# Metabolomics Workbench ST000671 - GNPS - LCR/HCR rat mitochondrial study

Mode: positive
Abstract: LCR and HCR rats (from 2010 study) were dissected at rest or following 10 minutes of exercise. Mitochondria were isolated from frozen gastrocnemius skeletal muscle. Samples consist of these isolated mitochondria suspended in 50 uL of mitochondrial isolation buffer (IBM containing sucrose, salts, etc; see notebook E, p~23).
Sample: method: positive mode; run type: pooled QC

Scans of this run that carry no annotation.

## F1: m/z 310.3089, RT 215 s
310.3122: 100; 127.0924: 9; 293.2964: 7; 111.0777: 6; 226.2185: 3; 149.1315: 2

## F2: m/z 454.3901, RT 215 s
454.3910: 100; 227.1273: 87; 325.2329: 45; 165.0889: 17; 121.0635: 13; 413.2526: 10; 93.0688: 5; 57.0712: 2

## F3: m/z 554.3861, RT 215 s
554.3885: 100; 277.2089: 18; 165.0910: 10; 122.0688: 10; 57.0745: 9; 278.2146: 8; 121.0627: 8; 89.0624: 6; 235.1920: 6; 512.3214: 5; 489.8059: 5; 433.2403: 5; 371.0975: 5; 231.1843: 4; 315.1774: 3; 167.0964: 3; 133.0890: 3; 234.1915: 3; 197.1179: 3; 443.2299: 3; 191.1086: 2; 166.0900: 2

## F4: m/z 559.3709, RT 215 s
559.3698: 100; 429.3080: 7; 277.2170: 5; 233.1891: 5; 121.0644: 3; 57.0736: 3; 165.0906: 3; 550.8793: 3; 191.1076: 3; 147.0781: 2; 542.4188: 2; 133.0854: 2; 303.2381: 2; 430.3099: 2; 149.0945: 2; 557.5873: 1; 321.2377: 1; 542.4447: 1; 205.0668: 1; 135.0767: 1; 438.7254: 1; 119.0484: 1

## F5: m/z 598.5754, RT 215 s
405.3726: 100; 165.0882: 69; 359.1993: 49; 121.0639: 48; 277.2177: 43; 471.3254: 33; 357.1585: 33; 233.1874: 25; 177.1070: 23; 147.0734: 21; 122.0719: 19; 469.2781: 19; 175.1019: 17; 167.0932: 17; 563.4296: 15; 131.0747: 15; 472.3299: 9; 113.1347: 9; 322.2401: 8; 59.0635: 7; 223.0961: 6

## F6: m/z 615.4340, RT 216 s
277.2238: 100; 233.1831: 50; 100.1114: 30; 135.0833: 17; 177.1248: 7

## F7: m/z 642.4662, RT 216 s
642.4629: 100; 59.0620: 30; 471.3359: 19; 251.1244: 10; 60.0629: 10; 59.0706: 5

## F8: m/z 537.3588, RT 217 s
537.3542: 100; 277.2215: 5; 472.7812: 3; 191.0986: 3; 233.1874: 3; 121.0642: 2; 57.0726: 2; 135.0801: 2; 416.7227: 1; 249.1084: 1; 535.6415: 1; 103.0404: 1; 457.2165: 1; 423.2757: 1; 89.0579: 1; 281.1346: 1; 119.0865: 1; 425.2220: 1; 161.0927: 1

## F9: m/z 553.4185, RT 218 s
277.2155: 100; 233.1902: 94; 57.0720: 71; 121.0639: 70; 278.2206: 63; 165.0900: 54; 234.1949: 43; 432.2465: 31; 147.0793: 31; 209.1166: 26; 133.0861: 24; 175.0966: 22; 488.8080: 21; 432.7467: 21; 488.3034: 21; 149.0946: 20; 87.0451: 19; 166.0948: 17; 321.2428: 17; 177.1130: 16; 131.0705: 15; 135.0791: 15

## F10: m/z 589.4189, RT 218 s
589.4180: 100; 233.1926: 7; 303.2336: 6; 277.2146: 4; 558.3846: 3; 165.0806: 2; 587.5709: 2; 259.2019: 2; 57.0740: 2; 193.1192: 2; 163.1125: 2; 133.0776: 2; 231.1721: 1; 121.0685: 1

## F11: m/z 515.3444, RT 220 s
515.3444: 100; 233.1870: 14; 277.2166: 6; 57.0724: 6; 87.0473: 2

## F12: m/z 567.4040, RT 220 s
567.4040: 100; 277.2208: 5; 233.1907: 4; 209.1182: 4; 57.0720: 3; 165.0912: 2; 303.2356: 2; 321.2368: 1; 177.1292: 1; 89.0622: 1; 93.0732: 1; 177.1104: 1; 133.0866: 1; 121.0647: 1

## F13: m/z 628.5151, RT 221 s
471.3324: 100; 359.2111: 83; 88.1126: 48; 277.2186: 41; 583.4524: 25; 321.2489: 20; 209.1191: 20; 133.0852: 16; 89.1156: 15; 471.3614: 15; 516.3647: 10; 163.0721: 6

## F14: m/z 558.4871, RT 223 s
429.3126: 100; 316.1846: 63; 317.1866: 52; 541.4365: 47; 428.3098: 36; 315.1806: 27; 121.0648: 9; 165.0910: 8; 133.0866: 8; 427.3084: 8; 166.0945: 6; 122.0694: 5; 209.1177: 4; 210.1197: 4; 134.0897: 4; 89.0601: 3; 278.2219: 3; 167.0968: 3; 540.4362: 3; 57.0720: 2; 277.2144: 2; 177.1122: 2

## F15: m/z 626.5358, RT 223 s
626.5335: 100; 88.1128: 28

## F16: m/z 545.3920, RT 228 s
545.3938: 100; 233.1826: 9; 277.2152: 5; 77.0382: 4; 121.0637: 2

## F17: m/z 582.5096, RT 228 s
582.5051: 100; 88.1127: 26; 88.0763: 3; 580.6545: 1

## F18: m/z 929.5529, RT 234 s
929.5616: 100; 886.3695: 16; 885.3694: 8; 887.3732: 6; 903.4044: 2; 768.2919: 2; 912.5925: 1; 902.3992: 1; 767.2871: 1; 888.3756: 1; 808.3510: 1; 902.3691: 1

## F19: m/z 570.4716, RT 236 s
570.4673: 100; 315.1790: 40; 441.3228: 26; 427.3098: 25; 553.4575: 8; 209.1182: 7; 133.0844: 7; 177.1278: 6; 427.3303: 6; 335.2539: 5; 385.2511: 4; 121.0652: 3; 553.4747: 3; 277.2152: 3; 165.0857: 2

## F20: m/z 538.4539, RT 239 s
88.1138: 100; 88.0745: 55; 417.0399: 29; 57.0747: 21

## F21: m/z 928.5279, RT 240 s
885.3684: 100; 885.3271: 25; 886.3842: 20; 911.6141: 15; 689.2445: 10; 807.3361: 8; 886.3555: 7; 902.3583: 5; 175.0942: 4; 649.2112: 4; 133.0870: 4; 911.5896: 3; 87.0534: 3; 767.2799: 3

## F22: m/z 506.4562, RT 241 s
506.4597: 100; 100.1125: 31; 83.0872: 6; 55.0626: 4

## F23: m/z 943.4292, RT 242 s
943.4199: 100; 885.3749: 21; 904.8477: 7; 886.3744: 4; 905.3438: 3; 902.3835: 2; 59.0638: 2; 767.3057: 1; 807.3313: 1; 939.7249: 1; 931.5566: 1; 886.3448: 1; 666.5136: 1; 233.1799: 1; 807.2962: 1; 904.8080: 1; 729.2918: 1; 904.3847: 1

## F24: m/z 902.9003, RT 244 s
885.3632: 100; 886.3669: 66; 767.2872: 11; 807.3199: 9; 689.2408: 5; 649.2089: 4; 768.2906: 4; 808.3231: 3; 902.8935: 2; 887.3687: 2

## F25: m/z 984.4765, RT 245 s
984.4703: 100; 885.3674: 10; 100.1127: 3; 767.2923: 1; 807.3209: 1

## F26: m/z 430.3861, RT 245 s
430.3854: 100; 297.2797: 25; 395.3521: 11; 174.1555: 11; 102.1270: 5; 156.1401: 3; 174.1415: 2

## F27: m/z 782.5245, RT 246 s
184.0742: 100; 764.5293: 90; 623.4742: 37; 748.5253: 30; 764.4738: 23; 641.4902: 21; 764.5035: 18; 764.4922: 12; 593.5070: 11; 765.5299: 10; 401.2678: 10; 462.3333: 8; 623.4394: 7; 618.3609: 7; 605.4568: 7; 226.1412: 6; 365.2557: 5; 746.4873: 5; 623.5081: 5; 241.1408: 4; 86.0991: 4

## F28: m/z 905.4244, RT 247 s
888.3774: 100; 887.3770: 11; 885.3770: 7; 886.3748: 6; 770.3033: 5; 810.3408: 4

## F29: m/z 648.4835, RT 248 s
648.4875: 100; 631.4529: 38; 519.3283: 19; 407.2036: 11; 437.3434: 11; 325.2192: 5; 133.0858: 5; 257.1245: 3; 213.0958: 3; 631.4921: 2; 177.1103: 2; 57.0735: 1; 481.3622: 1

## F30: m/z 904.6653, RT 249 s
887.3729: 100; 769.3010: 5; 809.3231: 5; 886.3834: 2; 691.2477: 2

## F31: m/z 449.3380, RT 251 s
59.0627: 100; 350.3400: 10; 184.0817: 7

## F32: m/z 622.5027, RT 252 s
605.4183: 100; 622.4969: 65; 277.2141: 21; 278.2216: 20; 491.2766: 19; 100.1121: 17; 527.2129: 10; 133.0831: 9; 100.1208: 8; 89.0586: 8; 539.2687: 5; 211.1325: 5; 234.1955: 4; 279.2246: 4; 233.1842: 3; 184.0788: 3; 166.0942: 3; 605.3731: 3; 604.4113: 3; 57.0721: 2

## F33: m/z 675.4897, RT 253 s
675.4928: 100; 666.9816: 27; 610.9222: 22; 658.4712: 19; 602.3914: 5; 283.1302: 4; 532.3859: 3; 113.1317: 3; 209.1206: 2; 177.1155: 1; 133.0910: 1; 131.0682: 1

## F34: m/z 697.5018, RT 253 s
697.5042: 100; 133.0853: 23; 633.4213: 13; 177.1108: 11; 576.8582: 8; 131.0666: 6; 688.9919: 4

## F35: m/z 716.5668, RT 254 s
716.5643: 100; 699.5422: 15; 573.3979: 11; 681.4782: 4; 417.3740: 3; 133.0844: 2; 565.3093: 2; 291.2349: 2; 569.3461: 2; 699.3699: 2; 177.1095: 2; 447.2584: 1; 431.2339: 1; 461.3994: 1; 209.1162: 1; 335.2573: 1; 417.3895: 1; 273.2147: 1; 119.0856: 1; 271.1453: 1; 221.1376: 1; 247.2113: 1

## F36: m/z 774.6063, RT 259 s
756.5522: 100; 184.0728: 27; 740.5210: 4

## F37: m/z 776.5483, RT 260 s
776.5521: 100; 758.5502: 32; 617.5125: 13; 184.0718: 5; 740.5126: 3; 759.5586: 2; 185.0730: 2; 277.2146: 1; 757.5624: 1; 635.5209: 1; 511.3975: 1; 647.4379: 1; 658.4587: 1; 186.0734: 1; 742.5276: 1; 759.4611: 1; 759.6099: 1; 599.5095: 1

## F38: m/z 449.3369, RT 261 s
59.0624: 100; 449.3304: 65

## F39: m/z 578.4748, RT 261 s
578.4805: 100; 561.3894: 74; 100.1112: 23; 543.2656: 16; 278.2251: 16; 449.2589: 15; 560.4418: 15; 448.2630: 12; 277.2172: 8; 279.2260: 8; 133.0834: 6; 511.2219: 5; 89.0587: 5; 233.1877: 4; 222.1380: 4; 55.0550: 3; 165.0901: 2; 134.0967: 2; 57.0711: 2

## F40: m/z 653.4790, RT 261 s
653.4807: 100; 644.9656: 50; 580.3920: 38; 133.0877: 25; 89.0617: 21; 588.9170: 19; 57.0753: 18; 177.1136: 16

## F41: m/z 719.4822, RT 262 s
719.4825: 100; 184.0707: 6; 121.0661: 4; 133.0991: 3; 277.2145: 3; 165.0910: 1

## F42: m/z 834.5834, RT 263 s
834.5920: 100; 184.0720: 15; 775.4465: 7; 651.4605: 4; 678.4696: 3; 734.5063: 3; 816.4851: 2; 816.5295: 2; 523.3318: 2; 800.5534: 1; 799.5884: 1; 435.2804: 1; 831.8784: 1; 800.5845: 1; 678.4456: 1; 649.5228: 1; 277.2251: 1

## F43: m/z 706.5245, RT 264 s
706.5208: 100; 689.4960: 12; 577.3737: 11; 465.2541: 4; 175.0948: 2; 277.2104: 1; 221.1195: 1; 263.2046: 1; 165.0911: 1; 321.2318: 1; 177.0962: 1; 704.2885: 1; 289.2216: 1; 285.1688: 1; 209.1132: 1; 245.1929: 1; 271.1554: 1; 121.0637: 1; 233.1886: 1; 364.2625: 1; 159.0840: 1; 227.1162: 1

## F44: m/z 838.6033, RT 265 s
820.5450: 100; 184.0727: 96; 804.5553: 40; 679.4921: 19; 802.5310: 12; 655.4962: 11; 779.4682: 10; 750.4667: 10; 802.5033: 9; 792.5193: 8; 697.4961: 8; 341.3023: 5; 697.5222: 4; 780.5381: 4; 752.4877: 4; 821.5263: 3; 661.4724: 3

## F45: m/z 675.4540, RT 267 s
675.4515: 100; 338.3412: 94; 321.3143: 12; 303.3073: 4; 277.2159: 3; 403.7429: 2; 477.3595: 2

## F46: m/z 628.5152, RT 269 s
628.5154: 100; 485.3476: 24; 611.4865: 21; 359.2085: 9; 291.2333: 5; 335.2684: 4; 121.0637: 3; 165.0952: 3; 593.4227: 2; 209.1090: 1; 89.0575: 1; 133.0929: 1; 417.3763: 1; 184.0693: 1; 135.0746: 1; 261.2245: 1; 177.1270: 1

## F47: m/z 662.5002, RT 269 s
662.4952: 100; 645.4744: 15; 533.3528: 10; 421.2246: 6; 309.1758: 4; 245.1917: 4; 131.0699: 3; 289.2090: 3; 241.1407: 3; 265.1353: 3; 184.0743: 2; 277.2132: 2; 439.3004: 2; 165.0895: 1; 221.1262: 1; 247.2126: 1; 421.1840: 1; 221.1124: 1; 179.1068: 1; 177.1107: 1; 159.0773: 1; 533.3124: 1

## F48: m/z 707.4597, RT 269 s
707.4506: 100; 503.3698: 81; 690.5035: 54; 578.3721: 28; 221.1348: 26; 89.0590: 6; 57.0698: 2

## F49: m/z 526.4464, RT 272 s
526.4487: 100; 285.1679: 28; 397.2972: 10; 100.1151: 8; 121.0667: 8; 385.2727: 4; 209.1124: 3; 165.0959: 3; 103.0795: 2; 83.0956: 2; 57.0784: 2; 277.2215: 2; 267.1647: 2; 165.0846: 1; 517.8104: 1; 209.1214: 1

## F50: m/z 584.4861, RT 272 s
584.4858: 100; 441.3206: 43; 567.4553: 30; 315.1813: 17; 291.2337: 7; 567.4943: 4; 121.0604: 4; 133.0847: 3; 165.0909: 3; 71.0865: 1; 89.0591: 1; 163.1084: 1

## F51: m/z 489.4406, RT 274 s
472.3366: 100; 489.4403: 98; 360.2097: 24; 416.3543: 19; 359.2064: 17; 278.2185: 8; 123.1171: 7; 121.0634: 7; 322.2462: 7; 471.3285: 6; 416.3309: 6; 277.2114: 5; 273.1123: 5; 165.0918: 5; 133.0853: 4; 317.1019: 4; 315.1722: 4; 134.0866: 4; 89.0608: 3; 121.0751: 2; 233.1929: 2; 233.2059: 2

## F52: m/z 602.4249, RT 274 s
602.4268: 100; 277.2193: 7; 406.3607: 5; 121.0635: 4; 191.1046: 2; 289.2542: 2; 233.1886: 2; 57.0765: 1; 89.0599: 1; 133.0780: 1; 131.0683: 1

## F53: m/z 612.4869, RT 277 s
612.4857: 100; 463.3326: 13; 595.3148: 9; 483.3676: 7; 101.0574: 6; 463.3549: 5; 457.0121: 5; 518.4796: 5; 487.0574: 4; 483.3232: 4; 603.4071: 4; 604.3713: 4; 539.4275: 2; 184.0736: 2; 121.0628: 2; 277.2211: 2; 89.0621: 2; 483.3499: 2; 441.3164: 2; 427.3120: 2; 133.0813: 1; 133.0912: 1

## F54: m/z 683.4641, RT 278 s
683.4609: 100; 59.0632: 4; 623.3244: 4; 623.2973: 3; 184.0761: 3; 567.2509: 2; 431.1903: 1; 88.1134: 1; 125.0005: 1; 355.1737: 1; 259.2009: 1; 133.0884: 1

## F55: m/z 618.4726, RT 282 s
618.4705: 100; 377.1945: 27; 601.4518: 24; 489.3117: 23; 121.0646: 3; 165.0891: 3; 133.0628: 1

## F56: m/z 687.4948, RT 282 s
687.4955: 100; 627.3133: 10; 59.0619: 5; 646.2946: 4; 645.3136: 2

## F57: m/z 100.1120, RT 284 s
55.0575: 100; 100.1144: 95; 83.0872: 89; 53.0408: 3

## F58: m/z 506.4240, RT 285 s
506.4182: 100; 433.3867: 83; 432.3851: 70; 88.1135: 43; 88.0856: 12; 123.1226: 11

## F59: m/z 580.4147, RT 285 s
580.4063: 100; 184.0705: 6; 431.7328: 4; 103.0416: 3; 165.0851: 2; 135.0796: 2; 233.1893: 1; 147.0769: 1; 121.0671: 1

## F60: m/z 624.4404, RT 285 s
89.0559: 100; 277.2172: 66; 512.1908: 30
